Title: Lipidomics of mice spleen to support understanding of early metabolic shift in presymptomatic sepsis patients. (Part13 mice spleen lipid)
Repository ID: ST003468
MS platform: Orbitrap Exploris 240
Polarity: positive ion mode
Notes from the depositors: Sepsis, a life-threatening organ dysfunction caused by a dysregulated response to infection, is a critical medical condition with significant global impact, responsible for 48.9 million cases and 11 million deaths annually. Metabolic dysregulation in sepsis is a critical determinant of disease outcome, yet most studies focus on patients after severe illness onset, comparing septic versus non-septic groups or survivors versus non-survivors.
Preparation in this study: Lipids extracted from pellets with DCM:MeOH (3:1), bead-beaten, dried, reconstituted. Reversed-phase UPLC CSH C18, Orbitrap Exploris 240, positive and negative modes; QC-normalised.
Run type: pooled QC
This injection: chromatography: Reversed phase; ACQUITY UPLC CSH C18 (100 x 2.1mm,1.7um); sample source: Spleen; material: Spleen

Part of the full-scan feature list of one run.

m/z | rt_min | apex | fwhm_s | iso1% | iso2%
705.591 | 7.57 | 8.4e6 | 8 | 48 | 11
836.199 | 7.58 | 1.6e7 | 7 | - | -
837.200 | 7.58 | 1.3e7 | 7 | 80 | 42
808.585 | 7.59 | 1.4e8 | 9 | 52 | 15
790.538 | 7.59 | 1.3e7 | 9 | 49 | 16
812.544 | 7.62 | 1.9e7 | 8 | 47 | 15
758.569 | 7.67 | 5.7e8 | 8 | 47 | 13
669.156 | 7.67 | 1.9e7 | 9 | 60 | 49
780.551 | 7.67 | 1.4e7 | 8 | 41 | -
776.232 | 7.68 | 1.5e8 | 8 | 76 | 61
741.195 | 7.68 | 9.3e7 | 8 | 71 | 58
804.264 | 7.70 | 2.7e7 | 8 | 75 | 62
819.281 | 7.70 | 8.0e6 | 9 | 81 | 40
700.234 | 7.86 | 2.5e8 | 8 | 68 | 53
728.266 | 7.86 | 1.1e7 | 7 | 61 | 51
852.230 | 7.90 | 1.6e7 | 7 | 74 | 65
784.585 | 7.92 | 1.1e8 | 8 | 50 | 13
834.601 | 7.92 | 1.7e7 | 8 | 57 | 15
740.522 | 7.94 | 3.0e7 | 8 | 47 | 13
720.554 | 7.98 | 1.3e7 | 8 | 43 | 12
926.366 | 8.04 | 1.0e7 | 11 | - | -
268.978 | 8.04 | 7.8e6 | 9 | - | -
924.271 | 8.05 | 3.1e9 | 9 | 88 | 79
980.333 | 8.05 | 7.6e7 | 10 | 89 | 77
953.302 | 8.05 | 5.2e7 | 12 | - | -
202.078 | 8.05 | 3.7e7 | 10 | 16 | -
966.316 | 8.05 | 2.2e7 | 11 | 79 | 70
889.232 | 8.05 | 1.9e7 | 9 | - | -
925.392 | 8.05 | 1.9e7 | 10 | 89 | 48
925.173 | 8.05 | 1.9e7 | 10 | - | -
926.171 | 8.05 | 1.8e7 | 10 | 58 | -
956.299 | 8.05 | 1.5e7 | 12 | - | -
945.199 | 8.05 | 1.4e7 | 10 | 88 | 93
985.331 | 8.05 | 8.6e6 | 10 | 39 | -
816.214 | 8.05 | 8.0e6 | 10 | - | -
925.149 | 8.07 | 2.0e7 | 9 | 91 | 52
890.234 | 8.07 | 1.9e7 | 8 | 73 | 50
355.070 | 8.07 | 1.7e7 | 8 | 29 | -
203.086 | 8.07 | 9.1e6 | 8 | - | -
371.101 | 8.07 | 9.0e6 | 9 | 37 | -
925.114 | 8.07 | 7.6e6 | 8 | 90 | 56
299.062 | 8.08 | 1.3e7 | 9 | 24 | 23
965.297 | 8.08 | 8.3e6 | 10 | - | -
984.331 | 8.09 | 1.8e7 | 11 | - | -
815.214 | 8.09 | 9.9e6 | 10 | - | -
850.251 | 8.10 | 4.0e7 | 10 | 74 | 65
743.174 | 8.10 | 1.5e7 | 8 | 63 | 55
359.029 | 8.10 | 1.3e7 | 10 | - | -
952.301 | 8.12 | 6.2e7 | 12 | - | -
954.301 | 8.12 | 4.8e7 | 12 | 59 | -
766.538 | 8.16 | 1.8e7 | 11 | 48 | 13
908.293 | 8.20 | 5.3e7 | 9 | 81 | 72
852.230 | 8.22 | 1.3e8 | 8 | 83 | 68
817.192 | 8.22 | 1.9e7 | 8 | 71 | 59
753.613 | 8.23 | 7.6e7 | 8 | 44 | 13
880.262 | 8.23 | 3.8e7 | 8 | 73 | 65
894.278 | 8.23 | 1.5e7 | 9 | 84 | 71
857.185 | 8.23 | 1.3e7 | 9 | 87 | 82
873.160 | 8.23 | 1.0e7 | 9 | 80 | 74
818.606 | 8.24 | 1.4e7 | 9 | 57 | 18
810.601 | 8.24 | 1.4e7 | 9 | 55 | -
716.523 | 8.25 | 9.1e6 | 9 | 47 | -
784.585 | 8.28 | 3.6e7 | 11 | 50 | 13
766.575 | 8.30 | 1.9e7 | 9 | 49 | 14
776.232 | 8.32 | 2.4e7 | 10 | 74 | 56
741.195 | 8.32 | 8.0e6 | 9 | 73 | 54
748.528 | 8.35 | 3.6e7 | 9 | 49 | 13
910.218 | 8.35 | 1.3e7 | 8 | 84 | 76
700.235 | 8.39 | 2.0e7 | 8 | 66 | 49
638.270 | 8.50 | 1.8e7 | 8 | 57 | 37
768.590 | 8.71 | 3.4e7 | 10 | 48 | 13
954.154 | 8.71 | 1.6e7 | 9 | 93 | 86
700.235 | 8.76 | 1.5e7 | 14 | 69 | 50
794.606 | 8.92 | 5.5e7 | 12 | 52 | 14
1160.233 | 8.99 | 7.8e6 | 11 | 106 | 109
1104.171 | 9.01 | 2.4e7 | 12 | 103 | 105
724.528 | 9.03 | 6.7e7 | 10 | 44 | 11
810.601 | 9.04 | 3.0e7 | 11 | 53 | 15
731.606 | 9.08 | 1.8e7 | 10 | 45 | 12
1044.204 | 9.09 | 1.3e7 | 14 | 102 | 94
928.249 | 9.09 | 1.3e7 | 10 | 55 | 30
891.212 | 9.10 | 1.3e7 | 9 | 88 | 78
744.590 | 9.11 | 1.9e7 | 13 | 44 | 13
954.281 | 9.11 | 1.3e7 | 5 | 84 | 78
834.601 | 9.13 | 3.0e7 | 10 | 54 | 22
750.543 | 9.19 | 2.7e7 | 12 | 50 | 14
757.555 | 9.20 | 1.4e7 | 10 | - | -
734.569 | 9.22 | 7.9e8 | 9 | 44 | 11
1468.132 | 9.22 | 8.2e6 | 8 | 94 | 37
756.551 | 9.23 | 3.2e7 | 10 | - | -
770.605 | 9.27 | 1.2e7 | 11 | 46 | 14
834.220 | 9.46 | 7.8e6 | 9 | - | -
782.567 | 9.48 | 1.0e7 | 12 | 48 | 14
760.585 | 9.49 | 2.7e8 | 13 | 47 | 13
1104.171 | 9.50 | 8.6e6 | 11 | 105 | 106
818.280 | 9.55 | 7.2e8 | 10 | 76 | -
821.277 | 9.55 | 2.3e8 | 10 | 47 | 17
846.311 | 9.57 | 2.0e7 | 9 | 77 | 65
202.078 | 9.57 | 1.1e7 | 10 | 16 | -
820.278 | 9.58 | 4.5e8 | 10 | - | -
610.184 | 9.60 | 5.1e7 | 9 | 58 | 41
926.251 | 9.60 | 2.2e7 | 12 | 81 | 69
929.248 | 9.61 | 9.3e6 | 11 | 50 | 19
538.520 | 9.75 | 1.1e7 | 9 | 38 | 9
1104.171 | 9.76 | 1.2e7 | 10 | 99 | 101
810.601 | 9.82 | 2.3e8 | 9 | 51 | 14
792.554 | 9.82 | 3.2e7 | 9 | 56 | 15
925.271 | 9.82 | 1.5e7 | 13 | - | -
786.601 | 9.86 | 6.2e7 | 12 | 51 | 14
890.283 | 9.86 | 8.4e6 | 10 | 81 | 66
894.187 | 9.87 | 1.9e8 | 9 | 85 | 77
834.220 | 9.87 | 8.7e7 | 9 | 76 | 67
936.234 | 9.88 | 1.2e7 | 10 | 89 | 79
950.249 | 9.88 | 9.4e6 | 10 | 90 | 79
915.116 | 9.88 | 7.8e6 | 9 | 81 | 80
922.218 | 9.89 | 2.8e7 | 10 | 84 | 73
836.616 | 9.92 | 1.4e7 | 11 | 54 | -
984.237 | 10.19 | 5.9e7 | 10 | 91 | 85
1012.268 | 10.22 | 2.0e7 | 10 | 88 | 84
988.234 | 10.22 | 1.7e7 | 10 | 38 | 12
786.601 | 10.23 | 9.9e7 | 10 | 49 | 14
812.616 | 10.30 | 7.7e6 | 18 | 52 | -
1044.204 | 10.34 | 5.5e7 | 10 | 99 | 97
1100.266 | 10.34 | 9.3e6 | 11 | 103 | 96
862.251 | 10.42 | 9.1e6 | 10 | 86 | 69
774.253 | 10.43 | 1.2e8 | 9 | 75 | 60
819.192 | 10.45 | 1.2e7 | 10 | - | -
834.220 | 10.48 | 2.0e8 | 10 | 82 | 68
817.193 | 10.48 | 2.1e7 | 9 | 73 | -
1055.352 | 10.51 | 5.6e7 | 14 | 97 | -
359.028 | 10.51 | 1.0e7 | 12 | 37 | 19
202.078 | 10.53 | 3.6e7 | 9 | 13 | -
964.253 | 10.53 | 9.7e6 | 9 | 79 | 53
963.251 | 10.53 | 8.3e6 | 11 | - | -
998.289 | 10.54 | 2.1e9 | 12 | 96 | 89
1026.320 | 10.54 | 5.1e7 | 14 | 89 | 83
1042.338 | 10.54 | 1.5e7 | 14 | 66 | -
999.426 | 10.54 | 1.5e7 | 12 | 88 | 49
299.062 | 10.54 | 9.1e6 | 11 | 22 | -
355.070 | 10.55 | 1.1e7 | 12 | 29 | -
1019.218 | 10.55 | 1.0e7 | 13 | 99 | 108
203.086 | 10.55 | 9.6e6 | 10 | - | -
999.153 | 10.56 | 1.4e7 | 12 | 100 | 57
999.180 | 10.56 | 1.1e7 | 12 | 87 | -
768.554 | 10.59 | 7.0e7 | 11 | 52 | 13
1054.352 | 10.59 | 6.2e7 | 14 | - | -
1040.334 | 10.59 | 1.7e7 | 14 | 92 | -
1006.291 | 10.59 | 1.3e7 | 12 | 30 | -
736.543 | 10.60 | 1.5e8 | 11 | 55 | 17
764.574 | 10.62 | 8.0e6 | 9 | 67 | 16
680.481 | 10.63 | 2.7e7 | 9 | 47 | 14
663.454 | 10.64 | 3.7e7 | 10 | 48 | -
708.512 | 10.66 | 1.9e7 | 8 | - | -
722.528 | 10.66 | 9.6e6 | 9 | 54 | 16
709.515 | 10.70 | 9.2e6 | 8 | - | -
984.237 | 10.77 | 4.3e7 | 10 | 93 | 84
834.220 | 10.95 | 2.5e7 | 11 | 81 | 69
720.590 | 10.97 | 2.4e7 | 14 | 46 | 11
744.554 | 11.04 | 1.1e7 | 11 | 45 | 14
812.616 | 11.06 | 7.6e6 | 12 | 52 | 16
752.559 | 11.11 | 1.2e7 | 12 | 46 | 14
746.606 | 11.18 | 3.5e7 | 15 | 45 | 13
1044.204 | 11.22 | 2.4e7 | 26 | 98 | 96
834.220 | 11.46 | 9.7e7 | 11 | 79 | 68
712.289 | 11.49 | 1.9e7 | 9 | 67 | 48
1044.204 | 11.83 | 1.7e7 | 18 | 95 | 94
752.559 | 12.05 | 1.5e7 | 13 | 47 | 13
984.237 | 12.16 | 3.6e7 | 12 | 94 | 87
1012.268 | 12.18 | 1.1e7 | 12 | 96 | 90
908.239 | 12.21 | 1.1e7 | 12 | 84 | 75
762.601 | 12.27 | 1.8e7 | 14 | 47 | 13
1044.204 | 12.28 | 1.8e7 | 12 | 97 | 95
684.203 | 12.33 | 4.6e7 | 10 | 64 | 49
668.263 | 12.54 | 9.3e6 | 11 | 60 | 40
892.299 | 12.62 | 5.6e8 | 12 | 84 | 73
811.669 | 12.62 | 1.5e7 | 13 | 51 | -
948.361 | 12.62 | 1.1e7 | 11 | 96 | 75
920.329 | 12.65 | 1.7e7 | 12 | 83 | 68
788.617 | 12.65 | 1.6e7 | 27 | 49 | 16
908.239 | 12.71 | 3.6e7 | 11 | 87 | 76
1040.299 | 12.84 | 1.7e7 | 13 | 99 | 92
818.280 | 12.85 | 8.1e6 | 12 | 79 | -
741.195 | 12.89 | 7.9e6 | 11 | - | -
984.237 | 13.07 | 7.9e7 | 9 | 95 | 87
1012.268 | 13.09 | 1.9e7 | 9 | 97 | 88
1045.204 | 13.10 | 2.3e7 | 6 | 96 | -
908.239 | 13.12 | 1.0e7 | 5 | 90 | 79
757.227 | 13.15 | 2.3e7 | 3 | - | -
774.253 | 13.16 | 9.4e7 | 3 | 70 | 57
667.177 | 13.16 | 3.4e7 | 3 | 64 | 45
758.227 | 13.16 | 1.8e7 | 3 | 71 | 37
1114.351 | 13.18 | 2.0e7 | 6 | 94 | 95
1072.308 | 13.19 | 3.0e9 | 5 | 103 | 100
202.078 | 13.19 | 5.2e7 | 5 | 11 | -
1100.337 | 13.19 | 4.4e7 | 5 | 103 | 104
1073.460 | 13.19 | 2.4e7 | 4 | 84 | 63
1094.238 | 13.19 | 2.1e7 | 4 | 109 | 75
1093.236 | 13.19 | 1.8e7 | 4 | - | -
359.029 | 13.19 | 1.3e7 | 5 | 31 | -
1037.269 | 13.19 | 1.3e7 | 4 | 98 | 103
